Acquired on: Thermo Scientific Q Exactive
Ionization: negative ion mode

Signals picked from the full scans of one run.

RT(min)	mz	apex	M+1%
5.67	551.307	3.4e4	-
5.67	377.182	3.4e4	-
5.67	319.140	3.3e4	-
5.67	125.061	3.2e4	-
5.67	121.066	3.2e4	-
5.67	181.002	3.1e4	-
5.68	459.327	2.7e5	38
5.68	216.028	2.5e5	-
5.68	97.066	2.0e5	-
5.68	363.202	2.0e5	17
5.68	259.119	1.7e5	-
5.68	105.955	1.6e5	-
5.68	379.197	1.6e5	-
5.68	168.067	1.3e5	-
5.68	419.229	1.3e5	-
5.68	205.989	1.3e5	-
5.68	224.165	1.2e5	-
5.68	317.160	1.2e5	-
5.68	88.040	1.2e5	-
5.68	325.184	1.1e5	-
5.68	333.155	1.1e5	-
5.68	361.187	1.0e5	-
5.68	375.202	1.0e5	-
5.68	391.198	9.9e4	-
5.68	111.045	8.7e4	-
5.68	241.108	8.7e4	-
5.68	519.348	8.7e4	37
5.68	177.077	8.7e4	-
5.68	215.051	8.7e4	-
5.68	433.244	8.2e4	-
5.68	495.280	7.9e4	-
5.68	331.176	7.8e4	-
5.68	373.187	7.5e4	-
5.68	321.155	7.3e4	-
5.68	277.129	7.1e4	-
5.68	301.166	6.3e4	-
5.68	405.213	6.3e4	-
5.68	357.192	6.1e4	-
5.68	187.097	6.1e4	-
5.68	359.207	6.0e4	-
5.68	144.046	5.8e4	-
5.68	90.019	5.7e4	-
5.68	417.213	5.7e4	-
5.68	165.041	5.7e4	-
5.68	217.108	5.7e4	-
5.68	92.034	5.6e4	-
5.68	184.098	5.5e4	-
5.68	144.067	5.5e4	-
5.68	321.192	5.4e4	-
5.68	204.968	5.4e4	-
5.68	203.092	5.2e4	-
5.68	233.103	5.2e4	-
5.68	401.218	5.0e4	-
5.68	221.155	5.0e4	-
5.68	387.203	4.9e4	-
5.68	315.145	4.8e4	-
5.68	291.145	4.6e4	-
5.68	195.103	4.6e4	-
5.68	303.181	4.5e4	-
5.68	289.129	4.5e4	-
5.68	153.092	4.4e4	-
5.68	463.255	4.3e4	-
5.68	199.134	4.3e4	-
5.68	196.025	4.1e4	-
5.68	148.906	4.0e4	-
5.68	289.026	3.9e4	-
5.68	361.223	3.7e4	-
5.68	156.067	3.6e4	-
5.68	105.961	3.5e4	-
5.68	417.249	3.5e4	-
5.68	445.244	3.5e4	-
5.68	219.087	3.4e4	-
5.68	139.051	3.4e4	-
5.68	303.145	3.4e4	-
5.68	213.113	3.4e4	-
5.68	245.139	3.3e4	-
5.68	185.093	3.3e4	-
5.68	109.066	3.2e4	-
5.68	519.317	3.2e4	-
5.68	123.049	3.2e4	-
5.68	359.171	3.1e4	-
5.68	223.028	3.0e4	-
5.68	166.051	3.0e4	-
5.68	421.208	3.0e4	-
5.68	443.264	2.9e4	-
5.68	87.020	2.8e4	-
5.68	331.140	2.8e4	-
5.68	170.082	2.8e4	-
5.68	537.327	2.8e4	-
5.68	287.150	2.7e4	-
5.69	311.169	1.5e5	-
5.69	123.057	1.2e5	-
5.69	127.040	1.1e5	-
5.69	179.918	9.9e4	-
5.69	137.036	8.4e4	-
5.69	215.092	7.6e4	-
5.69	297.153	7.1e4	-
5.69	122.061	5.7e4	-
5.69	87.045	5.7e4	-
5.69	124.007	5.3e4	-
5.69	403.264	4.6e4	-
5.69	244.113	4.1e4	-
5.69	283.155	3.9e4	-
5.69	149.061	2.9e4	-
5.69	111.009	2.9e4	-
5.69	196.073	2.7e4	-
5.70	126.056	1.4e5	-
5.70	130.061	1.3e5	-
5.70	99.047	5.8e4	-
5.70	96.970	5.1e4	-
5.70	243.010	5.1e4	-
5.70	159.102	3.6e4	-
5.70	165.055	3.0e4	-
5.70	127.015	2.8e4	-
5.71	281.108	2.8e5	12
5.71	82.030	5.8e4	-
5.71	97.030	5.7e4	-
5.71	474.883	3.9e4	-
5.71	125.043	3.4e4	-
5.71	162.019	3.3e4	-
5.71	137.072	3.2e4	-
5.72	186.104	1.7e5	-
5.72	82.041	7.4e4	-
5.72	253.086	6.3e4	-
5.72	181.917	4.7e4	-
5.72	251.097	4.6e4	-
5.72	167.066	4.3e4	-
5.72	376.906	4.3e4	-
5.72	110.036	3.4e4	-
5.72	211.134	3.1e4	-
5.72	86.025	2.8e4	-
5.72	169.051	2.8e4	-
5.72	390.294	2.8e4	-
5.73	146.908	3.3e5	-
5.73	99.009	6.2e4	-
5.73	128.045	6.1e4	-
5.73	94.972	5.5e4	-
5.73	114.020	4.9e4	-
5.73	94.030	4.3e4	-
5.73	166.015	4.1e4	-
5.73	206.942	2.8e4	-
5.74	74.024	2.2e5	-
5.74	219.002	1.1e5	-
5.74	215.838	5.6e4	-
5.74	145.087	4.9e4	-
5.74	181.135	3.8e4	-
5.74	161.944	3.2e4	-
5.75	94.981	3.1e5	-
5.75	155.874	2.8e5	-
5.75	162.940	2.8e5	-
5.75	171.958	2.8e5	-
5.75	145.051	2.7e5	-
5.75	114.936	2.6e5	-
5.75	104.021	2.2e5	-
5.75	116.929	2.2e5	-
5.75	117.019	1.9e5	-
5.75	148.907	1.6e5	-
5.75	174.992	1.6e5	-
5.75	195.051	1.5e5	-
5.75	182.922	1.5e5	-
5.75	136.862	1.2e5	-
5.75	173.956	1.2e5	-
5.75	116.935	1.1e5	-
5.75	159.066	9.8e4	-
5.75	116.035	9.6e4	-
5.75	157.872	9.1e4	-
5.75	172.958	8.8e4	-
5.75	112.041	8.7e4	-
5.75	137.025	8.6e4	-
5.75	135.971	8.5e4	-
5.75	165.038	8.1e4	-
5.75	184.919	6.8e4	-
5.75	72.009	6.5e4	-
5.75	213.015	5.1e4	-
5.75	157.871	5.0e4	-
5.75	278.929	4.5e4	-
5.75	175.061	4.5e4	-
5.75	161.082	4.3e4	-
5.75	160.949	4.3e4	-
5.75	242.176	4.1e4	-
5.75	129.019	3.6e4	-
5.75	158.082	3.6e4	-
5.75	191.020	3.3e4	-
5.75	159.869	3.3e4	-
5.75	271.228	3.0e4	-
5.76	101.024	3.0e5	-
5.76	158.939	2.7e5	-
5.76	251.071	2.0e5	-
5.76	119.976	1.6e5	-
5.76	84.028	8.5e4	-
5.76	88.004	7.0e4	-
5.76	93.035	7.0e4	-
5.76	156.001	5.8e4	-
5.76	220.996	5.8e4	-
5.76	245.043	5.7e4	-
5.76	164.042	5.1e4	-
5.76	96.960	5.1e4	-
5.76	376.963	5.0e4	-
5.76	159.939	4.9e4	-
5.76	79.957	3.6e4	-
